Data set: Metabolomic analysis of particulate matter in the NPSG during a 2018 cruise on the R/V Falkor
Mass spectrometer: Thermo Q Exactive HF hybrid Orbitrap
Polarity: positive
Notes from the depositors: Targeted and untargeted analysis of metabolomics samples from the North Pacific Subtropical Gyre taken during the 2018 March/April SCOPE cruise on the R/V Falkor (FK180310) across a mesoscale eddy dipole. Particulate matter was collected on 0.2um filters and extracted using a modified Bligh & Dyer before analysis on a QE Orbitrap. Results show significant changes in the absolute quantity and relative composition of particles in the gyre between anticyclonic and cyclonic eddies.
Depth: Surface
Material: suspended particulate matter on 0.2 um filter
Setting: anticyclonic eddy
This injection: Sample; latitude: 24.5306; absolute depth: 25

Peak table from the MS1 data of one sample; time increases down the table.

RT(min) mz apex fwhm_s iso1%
0.09 81.045 2.6e5 5 -
0.09 79.022 4.8e4 3 -
0.09 108.056 4.4e4 3 -
0.09 142.096 4.2e4 3 -
0.09 101.035 3.8e4 3 -
0.11 93.022 2.0e5 7 -
0.11 120.056 1.5e5 4 -
0.13 127.087 2.2e5 10 -
0.13 142.123 1.2e5 20 -
0.13 103.087 1.0e5 13 -
0.14 292.212 2.2e5 78 -
0.14 336.238 1.9e5 128 -
0.14 260.186 1.6e5 80 -
0.14 264.181 1.3e5 18 -
0.14 145.097 1.3e5 7 -
0.14 134.071 1.3e5 5 -
0.14 153.102 1.1e5 151 -
0.14 117.066 1.1e5 4 -
0.14 260.222 1.0e5 10 -
0.14 140.107 9.0e4 105 -
0.14 302.233 7.8e4 32 -
0.14 194.085 7.7e4 61 -
0.14 339.264 7.6e4 4 -
0.14 248.186 7.5e4 114 -
0.16 274.201 2.4e5 123 -
0.16 232.154 1.6e5 396 -
0.16 278.196 1.4e5 77 -
0.16 262.201 7.7e4 6 -
0.16 216.159 7.0e4 32 -
0.16 390.285 6.7e4 8 -
0.16 173.117 5.6e4 6 -
0.19 365.237 1.3e5 123 -
0.19 262.074 1.3e5 17 -
0.19 377.237 6.2e4 9 -
0.19 243.207 5.7e4 10 -
0.19 426.270 5.6e4 11 -
0.21 306.227 1.1e5 128 -
0.21 242.223 6.0e4 9 -
0.22 102.092 2.4e5 472 -
0.22 137.060 5.3e4 8 -
0.24 321.210 1.1e5 240 -
0.24 183.113 8.0e4 96 -
0.24 119.090 6.5e4 21 -
0.25 202.107 5.4e4 34 -
0.27 97.040 6.3e4 44 -
0.27 71.050 5.7e4 8 -
0.29 69.045 1.7e5 309 -
0.29 140.143 5.6e4 8 -
0.32 316.212 2.5e5 345 -
0.32 136.076 1.8e5 35 -
0.32 351.221 9.9e4 205 -
0.32 314.196 6.2e4 21 -
0.32 318.155 5.7e4 7 -
0.32 183.161 5.3e4 10 -
0.32 421.263 5.3e4 13 -
0.33 139.086 8.9e4 88 -
0.33 207.102 7.1e4 28 -
0.33 112.084 6.6e4 91 -
0.35 108.081 2.1e5 41 -
0.35 280.263 7.7e4 107 -
0.35 230.175 6.5e4 15 -
0.35 300.217 6.4e4 31 -
0.35 466.265 6.0e4 26 -
0.35 290.269 5.6e4 9 -
0.35 349.242 5.1e4 13 -
0.40 289.164 7.4e4 13 -
0.40 294.155 5.8e4 7 -
0.40 226.937 5.4e4 7 -
0.40 237.112 5.3e4 14 -
0.41 138.055 7.9e4 99 -
0.41 394.207 5.1e4 8 -
0.43 126.091 6.4e4 29 -
0.43 137.060 6.0e4 16 -
0.43 197.008 5.7e4 8 -
0.43 452.249 5.6e4 11 -
0.43 480.317 5.0e4 9 -
0.44 149.117 6.1e4 29 -
0.46 167.118 6.5e4 24 -
0.46 143.154 5.0e4 8 -
0.47 117.102 6.2e4 54 -
0.49 297.132 6.3e4 20 -
0.49 256.154 6.1e4 15 -
0.49 203.184 4.8e4 7 -
0.50 147.092 6.0e4 65 -
0.50 200.128 5.6e4 10 -
0.50 253.105 5.2e4 8 -
0.52 227.212 1.2e5 425 -
0.52 103.087 5.6e4 6 -
0.52 406.207 4.9e4 8 -
0.54 229.107 7.5e4 135 -
0.54 159.117 6.7e4 24 -
0.54 271.190 6.1e4 16 -
0.55 390.285 6.4e4 11 -
0.55 436.291 6.3e4 19 -
0.55 299.185 6.1e4 15 -
0.55 160.097 5.4e4 19 -
0.55 426.270 5.2e4 9 -
0.57 179.143 7.2e4 34 -
0.57 432.296 6.3e4 64 -
0.57 416.264 6.0e4 34 -
0.57 320.243 5.9e4 10 -
0.57 198.113 5.7e4 12 -
0.57 221.117 5.5e4 29 -
0.58 284.149 8.4e4 73 -
0.58 285.029 5.8e4 15 -
0.58 100.025 5.5e4 19 -
0.58 105.044 4.7e4 9 -
0.60 369.189 6.4e4 5 -
0.60 331.175 5.9e4 21 -
0.60 295.153 5.0e4 11 -
0.61 186.160 5.2e4 12 -
0.69 103.956 6.5e4 23 -
0.69 103.087 5.6e4 11 -
0.69 119.090 5.5e4 16 -
0.73 164.107 5.9e4 41 -
0.73 300.217 5.4e4 5 -
0.73 105.045 5.3e4 6 -
0.73 128.107 5.0e4 16 -
0.73 221.154 5.0e4 14 -
0.75 299.185 6.6e4 65 -
0.75 160.097 5.0e4 9 -
0.75 354.099 5.0e4 8 -
0.75 173.117 4.5e4 7 -
0.80 335.226 7.6e4 90 -
0.81 297.132 6.1e4 22 -
0.81 289.164 5.7e4 12 -
0.81 385.184 5.6e4 9 -
0.81 281.174 5.2e4 14 -
0.83 271.190 7.0e4 20 -
0.83 250.128 6.9e4 92 -
0.83 454.265 6.8e4 52 -
0.83 426.270 6.4e4 35 -
0.83 167.143 6.3e4 52 -
0.83 325.163 5.8e4 29 -
0.83 420.223 5.6e4 14 -
0.83 369.189 5.5e4 7 -
0.83 399.199 5.4e4 7 -
0.83 140.143 5.4e4 29 -
0.83 400.992 5.0e4 5 -
0.83 83.086 4.7e4 8 -
0.84 126.091 6.2e4 26 -
0.84 165.062 6.1e4 7 -
0.84 452.286 6.0e4 31 -
0.84 436.290 5.2e4 9 -
0.86 452.249 5.8e4 14 -
0.86 253.105 5.5e4 53 -
0.86 105.045 5.3e4 9 -
0.90 270.170 5.6e4 20 -
0.90 82.053 5.1e4 10 -
0.92 152.082 7.3e4 59 -
0.92 359.206 5.6e4 10 -
0.92 143.070 5.5e4 17 -
0.92 265.143 5.2e4 5 -
0.93 142.123 6.7e4 35 -
0.93 137.060 6.5e4 29 -
0.93 369.189 5.6e4 10 -
0.95 215.164 8.4e4 123 -
0.95 100.025 6.3e4 16 -
0.95 202.107 6.2e4 50 -
0.95 331.175 6.1e4 14 -
0.95 294.154 5.9e4 20 -
0.95 289.164 5.9e4 6 -
0.96 291.200 6.4e4 34 -
0.96 167.118 6.3e4 54 -
0.96 372.238 6.2e4 15 -
0.96 376.269 6.0e4 36 -
0.96 234.918 5.6e4 9 -
0.98 87.056 9.0e4 10 -
0.98 113.071 7.2e4 6 -
0.98 318.155 5.8e4 37 -
0.99 97.040 6.3e4 41 -
0.99 214.107 5.4e4 15 -
1.02 285.030 6.8e4 43 -
1.02 327.142 6.1e4 49 -
1.02 83.050 6.1e4 10 -
1.02 184.097 5.8e4 6 -
1.04 436.290 5.4e4 9 -
1.04 200.128 4.8e4 9 -
1.06 466.265 6.5e4 32 -
1.06 237.112 5.8e4 28 -
1.06 302.232 5.8e4 34 -
1.07 119.090 7.9e4 19 -
1.09 137.107 5.6e4 17 -
1.10 256.154 6.6e4 41 -
1.10 228.131 6.4e4 9 -
1.10 385.184 5.3e4 6 -
1.13 320.170 1.6e5 433 -
1.13 185.154 6.8e4 64 -
1.13 325.163 6.4e4 49 -
1.13 290.269 6.2e4 16 -
1.13 105.045 5.4e4 5 -
1.15 113.071 6.3e4 5 -
1.18 142.123 6.0e4 5 -
1.18 182.077 5.6e4 31 -
1.19 181.122 2.7e5 484 -
1.19 247.166 7.3e4 101 -
1.19 329.196 6.9e4 81 -
1.19 416.264 6.6e4 20 -
1.19 289.164 6.5e4 55 -
1.19 262.201 6.4e4 40 -
1.19 100.025 6.2e4 34 -
1.19 160.097 6.0e4 7 -
1.19 98.097 5.7e4 15 -
1.19 316.248 5.7e4 6 -
1.19 394.207 5.5e4 7 -
1.19 480.281 5.4e4 5 -
1.19 223.097 4.9e4 26 -
1.19 420.223 4.9e4 7 -
1.21 184.105 6.6e4 17 -
1.21 140.143 6.6e4 34 -
1.21 151.148 6.2e4 24 -
1.21 295.190 5.9e4 51 -
1.21 143.070 5.9e4 12 -
1.21 164.107 5.8e4 15 -
1.21 436.291 5.5e4 10 -
1.22 315.301 5.2e4 12 -
1.22 320.243 5.1e4 9 -
1.24 452.249 5.2e4 12 -
1.24 295.152 5.1e4 10 -
1.24 416.228 4.9e4 8 -
1.25 454.265 6.4e4 52 -
1.25 300.217 5.7e4 11 -
1.27 357.967 7.7e4 104 -
1.27 318.155 6.6e4 16 -
1.27 354.099 5.4e4 10 -
1.28 334.259 6.0e4 26 -
1.28 294.155 5.6e4 15 -
1.30 240.123 6.9e4 96 -
1.30 271.190 6.4e4 35 -
1.30 372.238 6.2e4 14 -
1.30 460.290 6.1e4 15 -
1.30 330.264 6.0e4 7 -
1.30 399.200 5.8e4 9 -
1.30 137.060 5.6e4 20 -
1.30 420.223 5.5e4 17 -
1.31 332.207 2.8e5 388 -
1.31 73.077 1.3e5 15 -
1.31 117.102 6.5e4 13 -
1.31 113.071 6.0e4 12 -
1.31 383.205 5.9e4 11 -
1.31 384.978 5.5e4 11 -
1.31 87.056 5.4e4 13 -
1.31 184.097 5.2e4 14 -
1.33 152.082 6.6e4 32 -
1.33 411.989 4.9e4 9 -
1.36 347.226 6.5e4 12 -
1.37 228.131 4.6e4 7 -
1.39 262.201 4.7e4 6 -
1.42 160.097 5.1e4 7 -
1.47 369.189 6.2e4 23 -
1.48 391.284 8.0e4 24 -
1.48 194.085 7.0e4 37 -
1.48 318.155 6.7e4 6 -
1.48 285.029 6.2e4 10 -
1.48 137.107 5.5e4 14 -
1.48 184.105 4.9e4 6 -
1.50 143.070 6.6e4 15 -
1.50 385.184 5.9e4 25 -
1.50 259.118 5.0e4 5 -
1.50 227.091 4.9e4 6 -
1.50 165.062 4.9e4 8 -
1.53 291.200 6.5e4 14 -
1.53 103.051 5.6e4 13 -
1.53 393.232 5.4e4 9 -
1.53 82.053 5.1e4 5 -
1.54 460.290 5.3e4 6 -
1.54 334.259 5.3e4 11 -
1.54 347.226 5.0e4 7 -
1.56 460.269 7.5e4 6 -
1.57 432.238 1.1e5 8 -
1.57 330.264 7.6e4 43 -
1.57 390.285 5.0e4 17 -
1.59 415.211 9.7e4 8 -
1.59 346.259 6.9e4 53 -
1.60 167.143 7.5e4 39 -
1.60 362.181 6.1e4 8 -
1.60 160.097 5.5e4 5 -
1.60 259.154 5.1e4 9 -
1.60 344.243 4.9e4 7 -
1.62 311.185 1.1e5 424 -
1.62 267.195 6.4e4 5 -
1.62 328.212 6.3e4 13 -
1.62 126.091 6.1e4 39 -
1.62 223.097 5.8e4 6 -
1.64 255.159 2.1e5 39 -
1.64 192.138 1.9e5 17 -
1.64 300.217 1.2e5 19 -
1.64 163.075 9.7e4 445 -
1.64 311.147 7.4e4 110 -
1.64 221.117 6.8e4 101 -
1.64 452.249 5.9e4 17 -
1.64 140.011 5.7e4 4 -
1.64 492.280 5.4e4 14 -
1.64 394.207 4.8e4 7 -
1.64 223.169 4.6e4 7 -
1.65 98.985 1.4e5 5 -
1.65 239.164 9.3e4 106 -
1.65 211.109 7.6e4 5 -
1.65 221.154 7.0e4 10 -
1.65 237.112 5.6e4 12 -
1.68 111.039 6.6e4 19 -
1.70 272.169 1.5e5 8 -
1.70 217.107 1.3e5 38 -
1.70 149.060 9.1e4 6 -
1.70 295.153 6.0e4 11 -
1.71 150.091 1.6e5 511 -
1.71 288.217 1.0e5 240 -
1.71 341.157 9.1e4 122 -
1.71 426.270 7.0e4 35 -
1.71 163.133 6.2e4 4 -
1.71 460.290 6.0e4 8 -
1.73 229.143 2.0e5 478 -
1.73 237.149 1.4e5 387 -
1.73 462.270 9.4e4 22 -
1.73 283.115 8.5e4 125 -
1.73 358.259 7.9e4 16 -
1.73 376.269 7.7e4 39 -
1.73 286.201 6.0e4 8 -
1.73 372.238 5.9e4 6 -
1.73 228.131 5.3e4 5 -
1.74 476.306 2.8e5 8 22
1.74 520.332 1.4e5 8 -
1.74 200.164 7.7e4 16 -
1.74 216.159 6.3e4 32 -
1.74 290.269 6.1e4 19 -
1.76 358.222 1.1e5 398 -
1.76 295.190 6.1e4 29 -
1.77 217.191 1.8e5 12 -
1.77 369.189 6.1e4 13 -
1.77 506.297 5.9e4 9 -
1.77 165.062 5.7e4 4 -
1.79 272.186 1.4e5 48 -
1.79 127.112 6.2e4 6 -
1.79 117.102 5.7e4 11 -
1.80 99.092 2.8e5 7 -
1.80 418.243 1.5e5 139 -
1.80 274.274 1.3e5 431 -
1.80 363.221 1.1e5 175 -
1.80 193.144 1.0e5 6 -
1.80 143.154 9.6e4 100 -
1.80 294.155 8.2e4 12 -
1.80 299.185 7.4e4 12 -
1.80 271.190 7.3e4 13 -
1.80 147.080 6.9e4 18 -
1.80 270.170 6.3e4 6 -
1.80 314.196 6.2e4 10 -
1.80 162.091 6.0e4 11 -
1.82 289.248 2.8e5 6 -
1.82 198.185 1.1e5 8 -
1.82 266.173 8.7e4 5 -
1.82 179.143 7.1e4 69 -
1.82 292.139 6.7e4 102 -
1.82 347.226 6.6e4 5 -
1.82 147.984 6.6e4 53 -
1.82 302.232 5.8e4 22 -
1.82 137.107 5.1e4 5 -
1.83 135.102 2.4e5 165 -
1.83 190.032 7.6e4 4 -
1.83 173.117 7.4e4 20 -
1.83 357.191 7.2e4 109 -
1.83 60.064 6.9e4 107 -
1.83 318.155 5.3e4 16 -
1.85 327.201 2.4e5 7 -
1.85 273.170 8.7e4 165 -
1.85 185.154 6.2e4 11 -
1.85 235.132 5.8e4 13 -
1.86 207.138 7.9e4 125 -
1.86 103.956 7.0e4 63 -
1.88 171.149 2.0e5 506 -
1.88 191.107 8.0e4 164 -
1.88 119.069 5.6e4 6 -
1.89 167.107 2.8e5 471 -
1.89 158.118 1.9e5 25 -
1.89 343.174 8.3e4 109 -
1.89 237.911 7.5e4 86 -
1.89 294.952 7.2e4 9 -
1.89 243.207 6.9e4 72 -
1.89 149.060 6.7e4 6 -
1.89 167.143 6.7e4 17 -
1.89 265.143 6.6e4 8 -
1.89 221.153 6.2e4 8 -
1.89 399.200 5.9e4 15 -
1.89 335.226 5.8e4 19 -
1.89 320.243 5.5e4 5 -
1.91 195.138 2.6e5 479 -
1.91 193.122 2.3e5 478 -
1.91 385.110 1.6e5 6 -
1.91 123.092 1.3e5 409 -
1.91 174.149 9.8e4 5 -
1.91 409.263 9.0e4 113 -
1.91 101.079 7.5e4 119 -
1.91 462.306 7.4e4 7 -
1.91 325.163 7.1e4 15 -
1.91 156.138 6.7e4 13 -
1.91 137.060 6.6e4 27 -
1.91 372.238 5.3e4 5 -
1.92 230.175 2.1e5 9 -
1.92 223.133 1.4e5 436 -
1.92 286.165 1.2e5 125 -
1.92 89.108 6.2e4 6 -
